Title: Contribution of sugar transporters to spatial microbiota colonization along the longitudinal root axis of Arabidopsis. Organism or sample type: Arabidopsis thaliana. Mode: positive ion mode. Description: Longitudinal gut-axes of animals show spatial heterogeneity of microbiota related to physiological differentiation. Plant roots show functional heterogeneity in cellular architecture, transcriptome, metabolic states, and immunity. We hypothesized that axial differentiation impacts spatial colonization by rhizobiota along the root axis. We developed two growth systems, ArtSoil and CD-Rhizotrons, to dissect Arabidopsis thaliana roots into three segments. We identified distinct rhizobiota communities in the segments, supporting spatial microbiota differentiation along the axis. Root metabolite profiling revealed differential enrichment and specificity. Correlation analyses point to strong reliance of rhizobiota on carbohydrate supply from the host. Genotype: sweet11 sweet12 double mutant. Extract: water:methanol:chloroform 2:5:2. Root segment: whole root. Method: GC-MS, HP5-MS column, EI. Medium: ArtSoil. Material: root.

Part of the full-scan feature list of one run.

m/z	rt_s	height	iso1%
105.0	1411	6.9e3	-
107.0	1411	6.4e3	-
93.0	1411	5.6e3	-
139.1	1411	5.4e3	18
351.3	1411	5.0e3	-
91.0	1411	5.0e3	-
161.1	1411	4.6e3	-
215.1	1411	4.3e3	25
123.1	1411	4.0e3	-
343.1	1411	3.9e3	-
199.1	1411	3.2e3	-
271.2	1411	3.0e3	-
171.0	1411	2.8e3	-
155.0	1411	2.7e3	-
243.1	1411	2.4e3	-
82.1	1411	2.3e3	-
94.0	1411	2.2e3	-
228.1	1411	2.2e3	-
227.1	1411	2.1e3	-
187.1	1411	2.1e3	-
241.1	1411	2.0e3	-
214.1	1411	1.9e3	-
345.1	1411	1.7e3	-
353.2	1411	1.6e3	-
144.0	1411	1.6e3	-
295.1	1411	1.6e3	-
183.0	1411	1.6e3	-
484.4	1411	1.2e4	41
379.3	1411	5.0e3	31
143.1	1411	4.9e3	-
109.1	1411	4.7e3	-
157.1	1411	3.9e3	-
173.1	1411	3.7e3	-
354.3	1411	3.6e3	-
120.0	1411	3.1e3	-
158.0	1411	2.7e3	-
169.0	1411	2.6e3	-
137.1	1411	2.4e3	-
160.1	1411	2.3e3	-
344.1	1411	2.2e3	-
